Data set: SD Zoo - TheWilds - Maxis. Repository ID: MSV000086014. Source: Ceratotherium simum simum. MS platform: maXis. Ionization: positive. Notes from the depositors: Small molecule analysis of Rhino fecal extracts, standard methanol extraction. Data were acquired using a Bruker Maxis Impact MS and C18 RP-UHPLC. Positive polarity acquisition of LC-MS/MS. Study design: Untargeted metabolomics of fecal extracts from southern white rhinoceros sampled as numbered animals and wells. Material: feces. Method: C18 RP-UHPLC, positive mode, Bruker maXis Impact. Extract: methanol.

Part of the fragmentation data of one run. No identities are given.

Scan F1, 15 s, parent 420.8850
peak_mz = [126.093,182.971,248.057,249.061,250.055,270.039,271.042,272.038,288.051]
height = [3,10,34,4,3,100,7,4,3]

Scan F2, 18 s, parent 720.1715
peak_mz = [226.076,248.056,249.060,250.053,266.065,270.039,271.042,272.036,288.047,473.118,475.100,476.103,495.104,496.108,497.104,511.074]
height = [4,68,7,4,2,100,9,5,4,3,10,3,21,4,4,2]

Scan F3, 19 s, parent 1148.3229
peak_mz = [226.074,248.057,249.061,250.054,266.066,451.142,473.123,474.127,475.122,476.121,698.188,699.184,700.182]
height = [3,56,6,2,2,3,100,16,13,2,8,2,3]

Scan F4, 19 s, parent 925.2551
peak_mz = [226.075,248.057,249.060,250.054,266.067,473.124,474.125,475.108,476.107]
height = [5,100,10,6,3,54,10,12,2]

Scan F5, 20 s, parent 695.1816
peak_mz = [226.075,227.077,228.073,248.057,249.060,473.123,489.089,490.093,491.086]
height = [100,8,5,63,5,5,47,8,7]

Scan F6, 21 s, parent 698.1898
peak_mz = [226.076,227.080,228.072,248.057,249.058,250.051,266.068,270.033,473.125,475.100,489.089,490.095,491.089,511.077]
height = [37,5,2,100,10,4,6,3,5,6,23,4,3,2]

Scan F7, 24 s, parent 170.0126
peak_mz = [80.946,81.067,84.962,86.061,87.062,123.080,124.008,142.016]
height = [4,5,20,100,5,10,4,5]

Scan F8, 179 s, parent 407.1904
peak_mz = [341.229,349.184,359.249,407.192]
height = [5,28,7,100]

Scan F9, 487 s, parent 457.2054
peak_mz = [123.043,137.056,165.051,179.068,181.085,193.083,197.077,209.076,235.133,239.086,267.121,269.136,455.336]
height = [21,15,8,9,9,7,7,10,8,6,8,5,100]

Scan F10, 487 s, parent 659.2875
peak_mz = [123.041,137.056,180.072,183.068,193.085,197.082,237.107,238.115,253.106,295.148,323.149,369.190,659.289]
height = [12,5,4,4,5,6,7,4,5,5,5,4,100]

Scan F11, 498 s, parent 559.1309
peak_mz = [75.932,123.041,137.059,177.089,179.105,180.077,181.080,183.067,184.891,195.100,196.104,211.099,223.090,225.048,226.949,235.129,237.109,267.121,271.113,295.145,311.147,351.146,385.187,557.289,559.132]
height = [7,20,12,8,8,5,8,9,5,10,5,8,5,7,7,10,14,5,7,7,8,5,5,8,100]

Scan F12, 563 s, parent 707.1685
peak_mz = [121.062,123.042,137.058,179.070,181.086,184.889,195.101,197.079,209.084,211.093,226.948,237.112,253.103,255.120,279.161,283.116,295.153,299.061,323.149,325.167,329.157,330.165,337.160,351.180,357.065,367.177,367.213,368.216,369.185,383.170,383.212,409.230,469.240,704.368,705.378,707.168]
height = [3,6,5,4,4,5,3,6,3,4,2,7,3,3,2,3,4,2,4,2,3,2,3,3,2,3,3,2,2,2,3,4,2,2,4,100]

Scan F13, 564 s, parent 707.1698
peak_mz = [123.044,137.058,163.072,165.090,181.091,184.891,193.086,195.100,197.077,209.083,211.094,216.927,217.048,223.097,237.107,251.124,253.135,267.119,271.119,301.069,309.172,310.838,323.148,325.166,335.187,337.156,341.158,351.201,367.172,379.176,381.186,475.237,633.439,705.368,705.485,707.168]
height = [18,10,4,4,8,7,6,5,11,8,12,5,4,5,14,10,6,8,6,4,4,4,5,5,5,4,7,4,6,4,4,5,4,7,4,100]

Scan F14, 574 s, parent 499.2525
peak_mz = [121.062,123.042,137.057,151.073,158.964,177.089,179.069,179.106,181.085,193.085,195.100,197.080,209.077,211.097,223.093,226.950,235.131,237.108,238.113,251.125,253.105,253.143,255.118,267.123,279.122,283.112,293.133,295.154,296.152,309.133,309.167,311.147,325.159,369.193,497.267,499.258]
height = [12,100,24,11,13,14,24,15,58,23,31,22,24,17,31,12,24,67,14,44,13,13,19,13,14,14,14,42,12,13,20,16,13,17,19,18]

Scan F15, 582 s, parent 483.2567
peak_mz = [121.063,123.043,137.057,139.074,153.053,163.071,177.088,179.068,181.084,184.890,193.083,195.100,197.077,209.082,209.115,221.113,223.096,235.131,237.111,239.092,249.107,251.123,253.108,253.144,267.121,279.161,293.139,293.175,295.152,296.154,309.129,309.169,351.174,353.194,481.276,483.256]
height = [12,78,29,15,20,20,21,29,63,13,29,42,18,28,24,15,33,26,100,15,17,21,13,14,22,13,20,22,76,16,22,16,16,18,32,35]

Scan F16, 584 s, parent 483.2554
peak_mz = [123.042,137.057,163.072,164.080,177.088,179.069,179.104,181.085,193.083,195.099,197.080,207.099,209.080,221.115,223.093,235.131,236.134,237.111,238.114,239.089,251.127,253.105,281.137,291.159,293.136,293.170,295.153,296.156,307.154,309.167,311.146,351.176,353.191,481.243,481.276,483.258]
height = [57,24,12,12,11,18,19,34,28,43,18,12,25,12,39,30,12,100,20,15,27,10,11,11,15,13,67,21,18,13,10,13,13,27,38,23]

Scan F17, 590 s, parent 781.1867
peak_mz = [123.043,137.058,181.083,193.082,195.099,197.078,209.081,211.093,216.921,223.094,226.952,235.092,237.108,251.121,255.120,267.122,271.114,279.124,291.159,295.154,311.147,325.166,351.178,353.149,357.070,369.188,371.123,381.188,385.183,399.191,425.214,455.223,459.223,481.245,779.413,781.189]
height = [6,11,6,3,11,6,4,5,7,5,4,3,8,6,6,3,3,3,3,6,6,4,4,3,3,9,3,6,3,3,5,3,3,3,4,100]

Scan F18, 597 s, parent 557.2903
peak_mz = [123.042,137.058,177.089,179.068,181.083,193.082,195.100,197.078,209.079,211.096,221.113,223.093,226.951,235.134,237.109,238.114,251.127,253.106,253.142,265.103,293.138,295.153,309.134,309.170,311.146,323.141,329.156,351.182,353.193,365.189,367.173,367.209,369.189,425.210,555.306,557.288]
height = [66,27,15,22,48,21,47,20,16,15,20,20,14,15,100,15,31,13,15,12,17,40,14,12,33,11,13,13,24,11,13,17,15,17,20,35]

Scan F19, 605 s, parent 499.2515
peak_mz = [90.976,123.043,137.058,151.073,158.964,165.051,177.089,179.068,179.103,181.084,193.084,195.098,197.078,209.078,209.116,211.094,223.094,235.131,237.110,238.116,239.087,251.125,253.105,281.139,283.115,293.171,295.152,309.170,311.149,325.161,367.174,369.190,425.213,497.231,497.271,499.252]
height = [13,97,35,12,15,14,20,36,13,54,24,38,21,19,15,17,16,30,100,18,16,26,14,12,12,14,37,28,22,18,16,12,13,17,27,23]

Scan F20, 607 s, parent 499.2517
peak_mz = [90.977,123.042,124.047,137.058,158.966,165.054,177.090,179.069,181.082,193.084,195.100,197.078,209.077,211.091,223.096,235.132,237.110,238.112,239.126,251.125,253.107,255.120,267.123,283.117,293.137,293.171,295.153,309.130,309.166,311.147,325.160,351.179,369.187,497.234,497.275,499.254]
height = [13,77,13,26,23,15,30,46,34,24,34,21,17,13,26,46,100,13,12,54,12,22,16,17,15,15,46,12,22,32,17,15,19,24,20,33]

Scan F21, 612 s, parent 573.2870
peak_mz = [123.042,137.058,151.073,177.088,179.071,179.101,181.082,193.082,193.122,195.099,197.080,207.099,209.078,211.094,223.096,235.132,237.110,251.127,253.103,255.120,267.119,271.117,277.146,293.136,295.151,297.132,311.150,313.152,325.160,327.141,329.155,365.194,369.193,383.202,443.229,571.309]
height = [100,48,13,20,14,11,53,20,12,37,49,15,27,25,26,22,66,33,14,17,20,17,13,18,33,16,35,12,13,15,25,12,23,18,13,20]

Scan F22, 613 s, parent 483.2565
peak_mz = [121.063,123.042,137.058,139.072,163.074,177.089,179.068,181.084,193.085,195.099,197.081,209.080,209.115,221.117,223.093,235.100,235.130,237.110,238.114,239.089,251.089,251.129,253.142,267.124,293.173,295.152,297.133,309.129,309.168,311.145,311.183,351.178,353.191,369.185,481.272,483.256]
height = [10,46,21,12,18,14,32,50,25,35,12,22,12,9,25,10,31,100,12,14,15,14,11,10,11,55,10,11,17,20,9,21,10,9,29,31]

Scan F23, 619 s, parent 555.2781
peak_mz = [123.042,137.056,163.074,177.088,179.068,179.105,181.085,193.085,195.099,197.078,209.079,223.094,226.950,235.129,237.110,251.125,253.106,253.141,255.118,267.121,277.140,279.120,295.153,309.130,309.166,311.145,323.149,351.178,353.191,365.190,367.175,367.211,369.185,423.205,553.294,555.286]
height = [87,30,20,18,28,18,40,27,59,24,34,22,18,24,100,31,14,23,15,30,14,17,64,22,24,31,18,29,17,17,15,15,18,15,32,32]

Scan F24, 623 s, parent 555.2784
peak_mz = [123.042,137.057,158.964,177.089,179.069,179.106,181.084,193.083,195.098,197.079,209.080,211.097,216.922,223.094,235.130,237.110,239.123,251.126,253.107,255.121,267.119,269.134,295.154,307.151,309.130,309.168,311.148,325.162,351.177,353.191,367.173,367.207,369.190,425.211,553.284,555.286]
height = [97,39,23,20,41,22,54,33,41,33,27,23,17,50,36,100,17,18,16,18,24,22,61,19,18,24,40,20,21,16,19,19,16,17,33,20]

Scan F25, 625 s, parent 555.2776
peak_mz = [123.041,137.057,151.074,158.964,163.074,165.054,177.090,179.069,181.083,193.082,195.099,197.079,205.084,209.079,211.099,235.127,237.109,239.090,251.126,253.104,253.141,255.120,265.103,267.119,279.120,293.173,295.152,307.154,309.167,311.149,351.178,353.161,353.192,369.186,553.305,555.279]
height = [86,37,24,18,16,18,21,24,71,54,67,34,22,36,15,19,100,28,52,28,17,33,19,24,23,16,65,27,27,39,22,16,24,22,27,47]

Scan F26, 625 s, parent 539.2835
peak_mz = [123.043,137.058,139.074,177.087,179.067,181.084,193.085,195.099,197.078,200.951,209.079,211.097,223.094,235.130,237.110,238.112,249.108,251.125,253.137,277.140,281.139,282.278,293.138,293.171,295.152,307.149,309.131,309.166,311.149,349.198,351.179,353.192,409.216,537.259,537.298,539.282]
height = [62,37,14,15,32,59,48,51,33,18,16,15,38,20,100,15,18,43,19,27,14,16,16,20,56,14,14,19,19,16,38,20,20,30,23,26]

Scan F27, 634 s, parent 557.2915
peak_mz = [121.063,123.042,137.059,158.964,177.089,179.067,181.085,193.085,195.101,197.078,209.076,211.091,216.924,221.116,223.096,226.952,235.132,237.110,239.089,251.124,253.103,253.139,255.123,267.122,283.115,293.137,293.173,295.154,296.155,307.154,311.149,351.176,369.187,555.279,555.302,557.293]
height = [16,75,37,36,19,17,51,27,45,39,21,15,18,21,15,26,33,100,18,35,18,17,24,15,18,18,17,47,18,23,37,20,19,25,26,27]

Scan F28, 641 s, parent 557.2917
peak_mz = [123.042,137.058,158.965,179.069,179.104,181.085,193.084,195.100,197.078,209.079,211.094,216.922,223.095,226.952,235.134,237.111,239.126,251.125,253.103,253.141,255.122,267.118,277.143,295.154,296.154,307.154,309.165,311.148,329.156,351.178,353.192,367.211,369.186,425.216,555.281,557.297]
height = [66,33,34,26,17,87,26,61,35,18,15,21,26,18,20,100,15,22,17,18,21,20,13,49,12,21,28,50,12,15,20,17,21,15,22,35]

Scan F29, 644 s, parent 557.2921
peak_mz = [90.977,123.042,137.057,158.966,177.091,179.068,181.084,193.086,195.101,197.078,209.079,211.096,216.924,223.094,226.952,235.132,237.110,238.116,239.088,251.126,253.107,253.140,255.121,283.117,293.140,293.173,295.150,309.130,309.169,311.147,313.164,351.181,367.213,369.187,555.311,557.300]
height = [24,78,46,30,21,26,70,45,51,37,29,16,30,27,27,30,100,16,16,38,21,20,34,14,18,17,69,21,19,34,17,19,16,21,35,32]

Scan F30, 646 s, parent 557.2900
peak_mz = [90.977,121.063,123.042,137.058,158.963,177.090,179.068,181.084,183.064,193.084,195.099,197.079,209.079,211.093,216.923,223.097,226.954,235.130,237.109,251.126,253.105,255.119,267.119,283.115,293.138,295.115,295.152,309.165,311.147,353.198,369.191,425.212,427.234,555.270,555.307,557.295]
height = [19,24,100,43,33,19,29,69,20,36,67,62,39,26,25,28,41,24,97,44,23,21,26,19,20,21,64,31,43,22,19,21,20,21,26,25]

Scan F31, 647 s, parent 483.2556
peak_mz = [123.042,137.057,139.075,163.073,177.090,179.068,179.108,181.084,193.083,195.099,197.080,209.079,209.115,223.096,235.132,237.110,238.116,239.090,251.090,251.126,253.142,277.144,279.120,279.154,293.135,293.172,295.152,296.153,309.131,309.169,311.148,351.177,353.194,481.237,481.273,483.254]
height = [67,16,12,16,29,43,14,52,35,47,26,26,14,24,32,100,19,15,16,29,23,15,12,12,20,19,73,16,13,15,13,20,26,19,22,39]

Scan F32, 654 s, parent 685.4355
peak_mz = [123.042,137.057,138.064,158.964,179.067,181.083,183.063,193.083,195.100,197.078,209.077,216.923,226.952,237.109,251.123,253.109,255.120,269.139,271.119,279.121,295.151,309.166,311.150,323.146,325.160,329.156,341.156,353.190,369.189,381.187,385.184,397.180,409.219,683.337,683.362,685.436]
height = [3,3,1,2,1,3,1,2,3,3,3,3,2,3,1,1,2,1,1,1,2,1,2,3,2,1,2,2,2,2,2,1,1,1,1,100]

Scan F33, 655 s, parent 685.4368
peak_mz = [123.042,137.058,138.064,158.962,179.068,181.084,183.063,193.082,195.101,197.079,209.078,216.923,223.095,226.952,235.094,235.128,237.112,251.126,255.120,267.119,293.138,295.149,309.168,311.144,323.148,329.158,337.165,343.176,351.182,367.173,369.186,381.192,383.206,385.183,683.409,685.436]
height = [2,2,1,1,1,3,1,1,2,1,1,1,1,3,1,1,3,1,1,2,1,3,1,2,2,1,1,1,1,1,2,1,1,1,1,100]

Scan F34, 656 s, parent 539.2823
peak_mz = [123.042,137.057,163.076,177.089,179.069,181.084,193.084,195.099,197.077,209.077,211.094,221.113,223.093,235.134,237.110,238.110,249.112,251.090,251.124,253.139,255.121,267.122,277.141,282.278,293.135,295.151,296.154,307.152,309.166,351.178,353.192,369.184,409.221,537.268,537.301,539.286]
height = [75,22,17,15,36,48,16,58,19,23,15,13,32,37,100,14,13,18,35,19,20,17,16,24,26,88,15,13,17,39,24,16,22,31,34,26]

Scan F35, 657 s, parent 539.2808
peak_mz = [121.065,123.043,137.057,151.073,163.075,165.053,177.088,179.069,181.086,193.085,195.101,197.079,205.043,209.079,211.092,221.116,223.094,235.130,237.109,238.115,239.129,249.108,251.125,267.122,277.142,279.122,279.157,282.280,291.157,293.136,295.153,311.145,351.177,353.194,409.220,537.266]
height = [21,76,25,16,24,16,16,33,55,28,61,29,15,23,15,21,23,51,100,16,16,21,37,21,21,18,16,35,19,19,74,21,31,23,16,36]

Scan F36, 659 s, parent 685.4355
peak_mz = [123.042,137.058,179.070,181.084,195.101,197.079,209.079,223.094,226.952,235.131,237.110,251.124,255.122,267.121,295.151,311.148,323.148,325.161,329.171,367.176,369.187,381.186,385.184,685.436]
height = [1,1,1,1,1,1,1,1,1,1,2,1,1,1,1,1,1,1,1,1,1,1,1,100]

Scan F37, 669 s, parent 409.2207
peak_mz = [123.042,137.059,163.074,165.053,177.089,179.069,179.104,180.073,181.083,183.062,193.084,195.099,205.046,209.078,221.115,223.093,233.114,235.131,237.109,238.114,251.121,253.140,265.105,277.143,279.153,291.156,293.137,295.151,335.184,337.161,349.160,349.198,351.178,407.202,407.238,409.216]
height = [25,10,8,7,11,65,16,7,15,7,10,27,7,13,13,25,5,10,100,7,6,5,9,8,11,14,11,16,8,6,13,9,31,17,14,31]

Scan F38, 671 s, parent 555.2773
peak_mz = [123.042,137.058,158.965,179.068,179.103,181.084,193.085,195.098,197.078,207.098,209.080,211.094,223.095,226.952,235.131,237.111,238.112,251.126,253.104,265.105,267.121,293.140,295.154,296.154,309.132,309.168,311.146,323.147,325.162,329.160,351.176,363.179,369.186,553.267,553.294,555.278]
height = [100,44,58,45,22,72,39,49,39,21,33,21,27,27,19,91,20,53,22,21,33,20,72,21,23,22,39,19,24,19,25,17,26,23,27,28]

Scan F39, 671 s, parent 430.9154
peak_mz = [90.977,121.063,123.040,132.988,137.057,156.990,158.965,159.969,161.132,175.035,179.071,181.083,183.062,191.070,193.083,195.098,197.080,205.081,207.098,209.078,223.097,226.952,237.111,255.123,261.157,267.125,295.125,297.104,297.134,365.193,375.173,375.231,377.195,428.239,429.218,429.331]
height = [53,6,22,6,8,13,100,7,6,8,17,6,6,8,10,9,20,6,8,27,6,24,12,6,6,6,6,6,6,5,5,7,6,6,8,8]

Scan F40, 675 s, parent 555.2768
peak_mz = [90.977,123.043,137.057,158.964,163.073,179.068,181.084,183.064,193.084,195.100,197.080,209.079,211.093,216.924,223.094,226.952,235.131,237.110,239.124,251.126,253.106,255.120,263.123,267.119,283.115,293.136,295.154,296.153,309.135,309.168,311.147,351.181,353.193,367.212,553.285,555.280]
height = [22,86,35,28,18,23,56,16,32,56,28,50,15,20,43,36,22,100,16,46,20,15,17,17,14,27,60,16,15,24,46,18,19,18,28,44]
